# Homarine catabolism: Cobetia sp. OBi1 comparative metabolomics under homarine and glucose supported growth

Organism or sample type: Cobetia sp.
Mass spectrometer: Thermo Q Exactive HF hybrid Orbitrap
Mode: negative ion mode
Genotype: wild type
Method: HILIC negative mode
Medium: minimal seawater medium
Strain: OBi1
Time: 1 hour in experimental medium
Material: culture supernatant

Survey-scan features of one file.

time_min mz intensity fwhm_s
18.57 155.036 6.7e4 9
18.59 176.083 1.0e5 16
18.59 354.880 8.7e4 40
18.61 85.040 8.9e4 25
18.61 241.085 8.5e4 13
18.61 227.566 8.4e4 26
18.61 226.074 8.3e4 22
18.61 218.068 8.2e4 16
18.61 149.035 7.7e4 11
18.61 217.073 7.6e4 33
18.61 102.019 7.0e4 45
18.61 116.034 6.7e4 19
18.61 164.065 6.2e4 8
18.64 115.003 6.4e4 71
18.64 290.903 5.8e4 12
18.64 146.024 5.2e4 7
18.65 200.997 1.1e5 19
18.65 117.928 7.9e4 9
18.65 237.125 7.8e4 48
18.65 212.132 6.1e4 7
18.65 112.985 5.4e4 56
18.67 143.071 8.2e4 25
18.67 215.094 5.8e4 9
18.67 172.071 5.5e4 14
18.68 134.985 5.5e4 4
18.70 184.938 2.2e5 102
18.70 166.062 1.9e5 23
18.70 199.062 8.8e4 13
18.70 107.037 8.0e4 6
18.70 168.041 7.7e4 18
18.70 127.014 7.5e4 5
18.70 284.269 6.3e4 27
18.70 165.041 5.4e4 8
18.70 188.094 5.2e4 11
18.72 84.044 5.9e4 9
18.72 127.039 5.8e4 9
18.73 93.019 6.1e4 17
18.75 376.861 6.2e4 11
18.76 157.011 1.4e5 43
18.76 143.036 6.1e4 31
18.76 256.891 5.2e4 8
18.78 392.865 6.9e4 45
18.78 212.017 6.2e4 20
18.78 94.994 6.1e4 11
18.79 218.068 6.2e4 15
18.79 227.202 5.6e4 20
18.81 227.058 1.2e5 21
18.83 61.001 3.4e5 27
18.83 155.036 6.2e4 18
18.83 154.972 6.1e4 4
18.83 204.913 5.9e4 29
18.83 203.057 5.8e4 20
18.84 123.452 5.8e4 11
18.86 111.937 1.1e5 42
18.86 329.925 6.7e4 9
18.90 139.937 1.1e5 27
18.90 115.029 8.0e4 10
18.95 92.050 2.7e5 50
18.95 115.039 1.8e5 107
18.95 141.001 1.8e5 25
18.95 93.045 5.1e4 6
18.97 99.019 2.9e5 56
18.98 61.036 7.8e4 14
19.00 255.101 5.8e4 8
19.00 280.906 5.6e4 9
19.01 129.030 1.7e5 38
19.01 94.004 1.6e5 8
19.01 116.959 5.2e4 9
19.03 146.024 7.6e4 15
19.03 118.941 7.2e4 28
19.03 196.936 6.2e4 28
19.05 154.972 6.3e4 45
19.05 256.891 5.5e4 9
19.06 136.948 9.2e4 44
19.06 206.163 5.7e4 27
19.08 76.990 6.1e4 46
19.08 248.080 6.1e4 8
19.09 242.105 7.9e4 8
19.09 162.030 6.5e4 14
19.11 117.020 7.6e4 6
19.11 181.073 6.1e4 20
19.11 199.074 5.4e4 10
19.13 185.011 6.2e4 16
19.16 229.085 5.8e4 16
19.16 158.072 5.8e4 17
19.16 207.089 5.7e4 12
19.16 94.040 5.3e4 20
19.17 68.024 7.6e4 22
19.17 93.045 5.9e4 12
19.17 188.094 5.5e4 17
19.20 61.036 8.2e4 17
19.20 61.027 7.8e4 21
19.20 220.084 7.1e4 7
19.20 177.041 7.0e4 17
19.22 118.941 7.7e4 120
19.22 139.014 5.8e4 8
19.22 155.046 5.3e4 15
19.24 141.001 1.6e5 24
19.24 61.017 1.1e5 38
19.24 107.037 6.9e4 20
